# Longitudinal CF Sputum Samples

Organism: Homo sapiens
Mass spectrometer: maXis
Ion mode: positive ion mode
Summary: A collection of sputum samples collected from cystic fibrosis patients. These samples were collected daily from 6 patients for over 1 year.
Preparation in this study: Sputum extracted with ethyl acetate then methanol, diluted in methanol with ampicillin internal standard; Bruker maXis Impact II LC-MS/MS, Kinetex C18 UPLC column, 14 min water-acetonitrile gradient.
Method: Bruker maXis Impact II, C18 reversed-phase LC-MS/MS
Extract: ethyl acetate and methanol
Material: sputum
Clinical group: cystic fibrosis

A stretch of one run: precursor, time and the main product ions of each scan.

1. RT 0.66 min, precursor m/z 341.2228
strong (>30%): 110.0705 280.1626
medium (5-30%): 157.1060 185.1276 209.0921 215.1373 230.1128 236.1726 263.1787 274.2133 276.1669 281.1713 297.1903 332.7095

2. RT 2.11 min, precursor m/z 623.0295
strong (>30%): 540.0026 623.0350
medium (5-30%): 125.9959 269.9707 270.0015 312.8452 343.0045 404.8606 416.0106 427.1585 445.0865 456.9921 541.0339 542.8820

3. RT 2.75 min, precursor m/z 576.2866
strong (>30%): 348.1607 576.2850
medium (5-30%): 136.0613 153.0680 187.1095 231.0937 237.1213 314.1433 353.1803 403.1366 444.2131 557.2346 567.2849 574.2657

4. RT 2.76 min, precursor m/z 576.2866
strong (>30%): 348.1685 576.2880
medium (5-30%): 147.1132 171.1093 234.1388 241.0772 294.1520 320.1740 344.1502 346.1264 360.1442 477.2383 561.2860 574.2906

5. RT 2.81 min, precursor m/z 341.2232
strong (>30%): 110.0712 280.1652
medium (5-30%): 93.0440 111.0746 185.1256 191.1191 236.1749 263.1774 274.2139 276.1646 281.1685 297.1910 315.2038 332.7087

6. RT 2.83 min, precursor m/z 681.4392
strong (>30%): 638.4282 681.4412
medium (5-30%): 187.1443 201.0878 244.1194 252.1458 342.2260 348.1659 387.2933 416.2409 550.3424 639.4402 665.4125 679.3042

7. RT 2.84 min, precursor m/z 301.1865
strong (>30%): 84.0800 129.1006 200.1503 213.0871 272.1360
medium (5-30%): 110.0719 112.0879 125.0705 195.0825 221.1059 227.1131 240.1343 255.1094 289.1583

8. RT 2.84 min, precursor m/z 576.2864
strong (>30%): 576.2844
medium (5-30%): 110.0714 147.1108 234.1381 320.1688 321.1697 348.1679 349.1788 358.1459 402.7081 574.2899
weak (<5%): 301.0652 560.2509 567.2965

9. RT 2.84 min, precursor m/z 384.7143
strong (>30%): 147.1122 155.0810 211.1447 244.1642 358.2106
medium (5-30%): 110.0719 129.1006 173.0958 183.1476 226.1540 240.1329 270.1018 280.1588 325.1873

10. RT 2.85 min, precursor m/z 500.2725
strong (>30%): 84.0800 129.1009 197.1285 240.1358 256.1307 369.1740
medium (5-30%): 110.0695 155.0786 157.1334 187.1079 222.1212 242.1424 244.1333 251.1113

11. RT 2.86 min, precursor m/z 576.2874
strong (>30%): 576.2856
medium (5-30%): 110.0709 129.1009 147.1106 229.1174 234.1430 245.0958 320.1695 321.1761 348.1661 349.1684 573.3477 574.2678 574.3179

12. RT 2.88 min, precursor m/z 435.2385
strong (>30%): 203.1017 231.0968 244.1649
medium (5-30%): 140.0699 168.0657 169.0963 183.1503 185.0913 211.1425 313.1890 325.1847 341.1807 358.2068 396.2248

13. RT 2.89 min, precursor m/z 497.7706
strong (>30%): 86.0971 129.1007 187.1031 201.1233 240.1334 243.1333 273.1549 351.1664 369.1794 384.2259 482.2634 495.2255 496.2291 497.7672

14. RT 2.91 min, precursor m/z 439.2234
strong (>30%): 110.0714 215.1390 354.1693 354.6693
medium (5-30%): 136.0770 143.1167 171.1123 182.0821 199.1083 221.1038 267.1061 356.1419 396.1468 424.1491

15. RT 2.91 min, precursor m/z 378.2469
strong (>30%): 110.0720 120.0795 129.1015 255.1460 263.1360 378.2483
medium (5-30%): 147.0757 147.1145 158.0910 217.1368 231.0983 241.1291 247.1267 275.1237

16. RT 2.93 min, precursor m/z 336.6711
strong (>30%): 110.0702 120.0801 124.0864 129.1018 136.0754 147.1097 170.0926 227.1044 281.1237 299.1344
medium (5-30%): 157.1062 235.1165 239.1080 263.1115

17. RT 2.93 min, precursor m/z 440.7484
strong (>30%): 110.0698 129.0999 136.0753 141.1025 169.0959 213.0886 215.1374 316.1541
medium (5-30%): 229.1547 253.1184 314.1350 354.1693 426.2326 440.7449

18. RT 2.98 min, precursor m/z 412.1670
strong (>30%): 120.0815 129.1008 136.0723 147.1134 159.0912 170.0583 215.1386 229.1552
medium (5-30%): 104.0505 132.0799 166.0843 182.0774 203.1042 258.1441

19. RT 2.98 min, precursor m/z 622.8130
strong (>30%): 203.1026
medium (5-30%): 231.0970 435.1927 435.2254 441.1688 455.7132 456.2088 464.7212 502.7699 507.2694 507.7647 620.2927 621.2969 622.8169

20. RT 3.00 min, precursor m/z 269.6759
strong (>30%): 110.0707
medium (5-30%): 86.1103 93.0451 112.0886 120.0812 121.0370 123.0555 129.0997 204.1241 225.1715 228.1675 235.1237 242.1952 259.1261

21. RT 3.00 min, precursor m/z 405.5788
strong (>30%): 129.1002 240.1334
medium (5-30%): 86.0964 110.0707 136.0749 165.0553 187.1069 197.1268 229.1229 258.1449 355.2759 358.1778 386.1841 398.1979

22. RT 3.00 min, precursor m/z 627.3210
strong (>30%): 627.3163
medium (5-30%): 129.1027 203.1033 228.0939 229.1537 230.1146 442.2321 483.2196 515.2553 561.2904 562.2892 624.2916 624.3410 625.3125

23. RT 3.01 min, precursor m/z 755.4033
strong (>30%): 129.1015 230.1134 327.2033 343.1981 398.2379 413.2102 438.2392 498.3017 526.2971 527.3044 755.4039
medium (5-30%): 285.1564 399.2408 455.2642

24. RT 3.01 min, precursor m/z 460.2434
strong (>30%): 201.1235 215.1381 230.0776 243.1328 272.1610 458.3090
medium (5-30%): 129.1013 130.0851 132.0997 136.0747 175.1053 201.0851 216.1440 229.1530

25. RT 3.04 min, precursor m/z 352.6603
strong (>30%): 110.0704 120.0796 129.1009 136.0753 258.0984 275.1230 314.1342
medium (5-30%): 121.0847 165.0534 202.1089 203.1000 247.1297 324.1375 340.1512

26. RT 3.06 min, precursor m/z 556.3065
strong (>30%): 214.1194 230.1135
medium (5-30%): 110.0696 115.0869 136.0765 186.1229 197.1267 201.1210 213.0838 215.1388 229.1542 231.1150 244.1615 343.1942

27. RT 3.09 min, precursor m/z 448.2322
strong (>30%): 203.1028
medium (5-30%): 110.0717 120.0793 129.1013 132.1000 143.1178 173.1273 187.1437 201.1219 216.0982 217.0867 219.1473 231.1700 263.1407

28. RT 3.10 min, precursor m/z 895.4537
strong (>30%): 895.4543
medium (5-30%): 212.1028 676.3262 693.3544
weak (<5%): 129.1068 132.1045 244.0916 325.1741 527.2869 563.2456 665.3564 694.3620 892.4841 893.4048

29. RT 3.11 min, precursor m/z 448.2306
strong (>30%): 203.1015
medium (5-30%): 120.0810 129.1046 173.1272 197.1254 201.1230 216.0983 217.0813 228.1322 229.1167 229.1544 231.1673 243.1422 269.1608

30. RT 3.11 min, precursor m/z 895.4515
strong (>30%): 693.3566 895.4525
medium (5-30%): 203.0990 665.3571 694.3535
weak (<5%): 215.1377 229.1146 413.2421 483.2238 527.2823 563.2516 666.3773 892.4260 893.4006

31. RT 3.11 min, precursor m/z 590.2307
strong (>30%): 158.0448 231.0587 273.0714 388.0972
medium (5-30%): 86.0956 88.0361 129.1017 185.0541 199.1062 201.1214 203.0666 324.0859 342.0950 360.1046

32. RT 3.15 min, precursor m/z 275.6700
strong (>30%): 110.0707 124.0864 162.0997 166.0593 204.0429 235.1182
medium (5-30%): 120.0779 129.1001 136.0870 156.0097 181.1032 207.1282 209.1006 213.1122

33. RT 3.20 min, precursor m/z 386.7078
strong (>30%): 110.0706 211.1166
medium (5-30%): 120.0785 129.1014 136.0765 147.1147 155.0809 181.1095 201.1213 215.1370 229.1558 251.1022 278.1504 386.7066

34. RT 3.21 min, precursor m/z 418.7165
strong (>30%): 86.0944 120.0797 129.1032 143.1176 187.1432 201.1228
medium (5-30%): 102.0527 155.0410 170.0605 187.0716 197.1253 215.1400 229.1186 263.1409

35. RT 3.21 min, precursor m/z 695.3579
strong (>30%): 481.2118 695.3582
medium (5-30%): 215.1382 384.1915 435.1949 436.2012 437.1916 482.2120 515.2319 516.2153 574.7988 692.3441 693.3085 693.3926

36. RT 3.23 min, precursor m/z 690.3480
strong (>30%): 435.1885
medium (5-30%): 169.0951 185.0902 185.1302 215.1387 229.1549 251.1062 268.1297 286.1407 339.1660 357.1756 436.1930 506.2258 690.3493

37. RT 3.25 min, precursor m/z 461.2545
strong (>30%): 86.0956 129.1022 201.1224 215.1388 217.0814 228.1336 229.1178 231.0977 233.1483 243.1345 249.1245 263.1367 330.1663 459.3103

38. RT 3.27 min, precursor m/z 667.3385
strong (>30%): 230.1128 297.1554 325.1495
medium (5-30%): 212.1025 213.0842 215.1407 229.1516 231.1140 235.1229 279.0873 298.1540 326.1486 343.1953 665.3365

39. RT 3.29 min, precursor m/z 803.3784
strong (>30%): 415.2543 668.2869 686.3003 803.3768
medium (5-30%): 424.2229 472.2747 555.2048 559.3054 573.2130 650.2771 669.2834 687.3054 785.3586 801.4197

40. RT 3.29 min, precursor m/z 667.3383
strong (>30%): 230.1135 297.1549
medium (5-30%): 213.0878 229.1555 231.1152 279.0908 298.1584 325.1494 343.1996 389.1884 392.2216 410.2342 438.2328
weak (<5%): 215.1369

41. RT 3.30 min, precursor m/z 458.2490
strong (>30%): 86.0990 120.0806 129.1020 150.0600 173.1245 185.1633 187.1451 201.1221 215.1379 229.1168 229.1510 297.1580
medium (5-30%): 136.0741 216.0964

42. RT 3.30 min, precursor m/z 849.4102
strong (>30%): 849.4102
medium (5-30%): 229.1540 348.1646 502.2498
weak (<5%): 314.1294 371.1569 484.2408 503.2639 560.2396 639.3048 661.2800 831.4129 846.9085 847.4258

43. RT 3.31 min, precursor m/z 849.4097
strong (>30%): 849.4085
medium (5-30%): 348.1643 502.2490 560.2446
weak (<5%): 230.1121 273.1605 290.1745 349.1705 379.1599 484.2432 503.2535 639.2905 661.2902 847.4214

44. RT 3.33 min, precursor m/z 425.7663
strong (>30%): 110.0711 175.1180 215.1375 223.1551 242.1498 425.7652
medium (5-30%): 136.0770 178.1354 197.1294 214.1525 224.1555 229.1522 251.1510 361.1987

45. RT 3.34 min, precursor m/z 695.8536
strong (>30%): 244.0913 357.1764 514.2574 613.3346 695.8515
medium (5-30%): 216.0957 217.1172 226.0812 358.1768 497.2331 574.3087 674.3491 674.8490 684.3687

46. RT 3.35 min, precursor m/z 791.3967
strong (>30%): 435.1900 436.1920
medium (5-30%): 173.0913 215.1391 230.1146 251.1030 286.1745 329.2135 357.2152 417.1773 437.1853 506.2271 789.3940 791.3997

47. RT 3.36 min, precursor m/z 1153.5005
strong (>30%): 1153.5015
weak (<5%): 472.2756 489.2486 556.2194 667.3273 668.3628 686.3161 803.4013 804.3759 836.3316 860.3832 988.3957 988.4312 989.4282

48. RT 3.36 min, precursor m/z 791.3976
strong (>30%): 435.1905 791.3956
medium (5-30%): 173.0935 185.0907 251.1061 268.1328 286.1743 357.2128 417.1788 436.1918 437.1958 506.2291 619.3146
weak (<5%): 338.1415

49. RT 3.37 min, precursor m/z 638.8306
strong (>30%): 215.1380 243.1327 382.2097 400.2212 414.2296 436.2540 481.2727 493.2073 517.7641 617.3242 636.3484 638.8324
medium (5-30%): 383.2016 635.3096

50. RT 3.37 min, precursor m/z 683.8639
strong (>30%): 683.8640
medium (5-30%): 229.1557 230.1142 483.2175 674.3807
weak (<5%): 233.1493 465.2103 467.2592 470.2974 665.3602 674.8580 676.3402 681.3480 682.3385

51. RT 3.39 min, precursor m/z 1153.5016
strong (>30%): 1153.4949
medium (5-30%): 230.1099 486.2726 530.2832 560.3143 599.3488 600.3469 631.2016 665.3289 692.3726 696.2653 705.2989 918.3636 1150.5775

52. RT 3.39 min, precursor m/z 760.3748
strong (>30%): 201.1248 229.1202 286.1493 300.1582 357.1755 384.1502 461.2321 471.2515 497.2289 514.2670 612.2631 717.3683 743.3577 760.3751

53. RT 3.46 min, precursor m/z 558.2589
strong (>30%): 427.1636 558.2571
medium (5-30%): 166.0835 201.1232 215.1374 227.1027 229.1169 229.1528 230.1115 277.1181 356.1299 357.1769 427.2353 556.3650

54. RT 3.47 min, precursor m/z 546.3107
strong (>30%): 145.0967 173.0904 215.1371 302.1325
medium (5-30%): 102.0528 120.0817 166.0832 197.1304 199.1812 201.0853 201.1217 229.1523 245.1844 284.1215

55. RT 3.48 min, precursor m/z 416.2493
strong (>30%): 110.0710 120.0792 129.1021 143.1164 150.0579 171.1111 201.1212 229.1514 249.1239
medium (5-30%): 86.0957 175.1206 187.1118 231.1714 383.2698

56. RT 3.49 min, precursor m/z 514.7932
strong (>30%): 514.7961
medium (5-30%): 120.0796 169.0960 185.1259 201.1232 215.1390 229.1531 286.1770 312.1895 457.2009 458.2508 506.2900 506.7871 512.3226

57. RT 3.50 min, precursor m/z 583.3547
strong (>30%): 583.3553
medium (5-30%): 86.0979 110.0725 120.0804 175.1189 185.1271 187.1053 227.1068 229.1145 235.1075 243.1751 263.1011 271.1721 338.1814

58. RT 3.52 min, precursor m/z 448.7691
strong (>30%): 120.0822 129.1008 136.0755 173.1284 201.1217 392.2199 448.7696
medium (5-30%): 86.0978 187.1067 189.0687 203.0623 215.1372 229.1215 302.1681

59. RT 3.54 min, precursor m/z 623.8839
strong (>30%): 622.0251 623.8828
medium (5-30%): 129.1026 156.0766 157.0809 229.1552 244.0907 263.1378 346.1435 361.1649 445.2159 484.7377 621.3136 622.3152

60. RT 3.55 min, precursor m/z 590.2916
strong (>30%): 136.0740 182.0798 201.1251 211.1439 215.1386 229.1528 239.1032 263.1384 357.1758 392.2202 421.2267 456.2457 457.2459 588.3206

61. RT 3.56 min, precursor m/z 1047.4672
strong (>30%): 1047.4631
weak (<5%): 229.1141 233.1518 274.0896 337.1453 516.3093 560.2866 575.3109 787.3286 805.3647 852.2155 1043.5336 1044.5181 1045.5135

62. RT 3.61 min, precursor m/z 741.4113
strong (>30%): 741.4106
medium (5-30%): 398.1693 400.2236 497.2274 511.2516 512.2613 582.3182 610.3161 611.3180 628.3337
weak (<5%): 213.0861 229.1535 270.1085 387.1898

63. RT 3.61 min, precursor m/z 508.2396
strong (>30%): 184.0733 185.0547 202.0816 230.0763
medium (5-30%): 120.0819 129.0991 141.0654 167.0448 201.1218 229.1523 231.0795 279.1698 284.1241 343.1585

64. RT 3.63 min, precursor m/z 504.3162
strong (>30%): 263.1401
medium (5-30%): 102.0526 120.0789 129.1017 159.0929 166.0854 197.1602 201.1230 215.1397 223.1055 229.1541 230.0791 264.1429 504.3127

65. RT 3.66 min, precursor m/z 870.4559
strong (>30%): 398.1657 628.3296 870.4548
medium (5-30%): 285.1539 399.1646 497.2354 611.3011 622.2779 629.3294 630.3362 640.2948 721.3550 739.3558 740.3570

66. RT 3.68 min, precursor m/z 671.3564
strong (>30%): 227.1016 326.1696 443.2495
medium (5-30%): 187.1445 199.1062 201.1208 217.1548 228.1037 229.1173 245.0748 327.1710 444.2512 554.2817 671.3570

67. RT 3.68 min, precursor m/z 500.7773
strong (>30%): 159.0937 173.1266 201.1208 215.1375 229.1536 263.1364
medium (5-30%): 129.1007 132.1028 187.1444 216.1378 243.1313 272.1218 315.1811 486.2539

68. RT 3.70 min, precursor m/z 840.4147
strong (>30%): 840.4130
medium (5-30%): 169.1328 197.1297 286.1406 326.1677 350.1305 374.2087 473.2717 503.2482 531.2012 557.2856 602.3178 603.3143 659.3412

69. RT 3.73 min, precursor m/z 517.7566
strong (>30%): 86.0986 120.0809 166.0846 187.1065 205.0980 215.1386 229.1538 258.1539 263.1380 286.1430
medium (5-30%): 187.1428 201.1225 233.1453 302.1523

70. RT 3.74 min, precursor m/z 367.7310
strong (>30%): 235.1184
medium (5-30%): 86.0969 110.0706 157.1322 162.1019 166.0608 181.1092 207.1238 209.1026 236.1214 304.1791 306.1563 322.1853
weak (<5%): 307.1615

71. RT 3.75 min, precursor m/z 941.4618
strong (>30%): 741.3450 742.3511 941.4642
medium (5-30%): 211.1444 298.1740 374.2057 411.2588 503.2493 531.2112 556.3126 574.3242 703.3657 704.3648 743.3625

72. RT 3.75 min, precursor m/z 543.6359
strong (>30%): 120.0802 129.1018 201.1262 215.1393 229.1554 245.1845 267.1329 277.1197 298.1389 300.1541 316.1859 411.2220 471.2790 543.6414

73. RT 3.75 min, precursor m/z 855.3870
strong (>30%): 741.3459 855.3866
medium (5-30%): 182.0807 293.1122 350.1332 368.1454 503.2487 531.2091 672.3099 736.3361 736.8340 742.3439 764.8508 765.3513

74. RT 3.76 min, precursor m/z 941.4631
strong (>30%): 741.3445 742.3491 941.4614
medium (5-30%): 183.1480 211.1435 293.1126 374.2066 411.2588 503.2487 531.2088 560.2730 574.3231 703.3628 743.3488

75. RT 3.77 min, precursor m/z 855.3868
strong (>30%): 741.3563 855.3860
medium (5-30%): 187.1054 239.0974 265.1199 318.1848 368.1447 531.2186 627.2698 736.8420 742.3553 743.3477 765.8469 853.4271

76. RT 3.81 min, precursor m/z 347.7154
strong (>30%): 110.0703 223.1544 251.1495 344.1698
medium (5-30%): 86.0969 132.1006 178.1341 206.1289 224.1574 233.1381 250.1658 252.1516 268.1743 302.1589

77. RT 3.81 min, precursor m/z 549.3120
strong (>30%): 86.0959 172.0720 229.1525 285.1533 316.1539 546.3047 547.3074
medium (5-30%): 263.1411 268.1331 270.1817 286.1563 448.2453 509.3018 549.3137

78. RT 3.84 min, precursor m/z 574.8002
strong (>30%): 145.0611 166.0849 229.1529 336.1341 502.7729 503.2702
medium (5-30%): 120.0801 157.1327 188.0708 201.1235 205.0946 245.1867 572.2767 574.7967

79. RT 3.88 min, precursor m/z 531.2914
strong (>30%): 187.1433 215.1375
medium (5-30%): 86.0972 120.0819 136.0734 159.0888 189.0902 217.0844 217.1400 229.1179 264.1085 300.1526 313.1510 330.1646

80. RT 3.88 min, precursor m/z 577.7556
strong (>30%): 104.0524 120.0816 188.0739 205.0952 229.1544 240.0977 336.1372 337.1389 371.1371 485.3073
medium (5-30%): 185.1279 215.1334 219.0813 243.1342

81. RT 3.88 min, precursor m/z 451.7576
strong (>30%): 120.0799 173.1277 202.0834 230.0765 288.2028 417.2466
medium (5-30%): 86.0966 184.0719 185.0556 201.1232 254.1600 281.1117 351.6967 401.2307

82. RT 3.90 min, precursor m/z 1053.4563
strong (>30%): 1053.4529
medium (5-30%): 478.1934 576.2630 704.3265 705.3282 833.3622 834.3692 835.4006 964.4053 965.4131 966.4225
weak (<5%): 389.1563 577.2823 1035.4634

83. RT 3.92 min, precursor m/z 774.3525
strong (>30%): 388.0974 473.1872 501.1825 572.2188
medium (5-30%): 158.0459 227.1023 231.0598 326.1687 389.0990 502.1839 542.3162 554.2781 573.2247 643.2604

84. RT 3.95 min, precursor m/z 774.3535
strong (>30%): 273.0694 326.1714 388.0990 473.1906 501.1802 542.3185 572.2177 643.2587
medium (5-30%): 158.0443 201.1268 231.0594 425.2444 502.1806 573.2200

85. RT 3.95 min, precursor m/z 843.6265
strong (>30%): 843.6257
weak (<5%): 267.1329 346.1258 388.0927 473.1832 501.1796 572.2199 608.2505 611.3184 643.2428 727.3619 778.8602 840.4671 841.4643

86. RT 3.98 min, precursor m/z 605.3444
strong (>30%): 605.3430
medium (5-30%): 86.0934 120.0793 187.1071 215.1366 216.1413 226.1152 229.1184 263.1406 330.1259 343.1642 398.2007 602.3538 603.2961

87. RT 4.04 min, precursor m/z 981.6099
strong (>30%): 981.6073
medium (5-30%): 473.2356 539.2542 843.6335 844.3649 861.3893 861.6388 872.1496 872.3841 979.1181
weak (<5%): 245.1863 843.3776 843.8839 918.4378

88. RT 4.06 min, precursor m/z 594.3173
strong (>30%): 594.3135
medium (5-30%): 130.0857 201.1225 215.1397 229.1522 265.1526 278.1526 316.1484 410.2083 503.2810 545.3370 591.0059 591.3309 591.6639

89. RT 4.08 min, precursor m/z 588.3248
strong (>30%): 215.1396 231.0977 233.1651 302.1498 344.1807 457.2664
medium (5-30%): 120.0784 203.1026 227.1790 229.1534 345.1838 356.2134 529.7812 573.3219

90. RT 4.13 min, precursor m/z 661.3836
strong (>30%): 171.1125 185.0927 215.1386 299.1721 415.2554
medium (5-30%): 101.0699 120.0784 143.1187 167.0810 280.1647 298.1773 300.1779 362.2080 416.2580

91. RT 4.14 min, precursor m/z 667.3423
strong (>30%): 229.1543 357.1793
medium (5-30%): 159.0897 219.0809 230.1549 242.1523 263.1408 314.1672 329.1498 439.1876 487.2275 584.2598 619.3604 665.3583
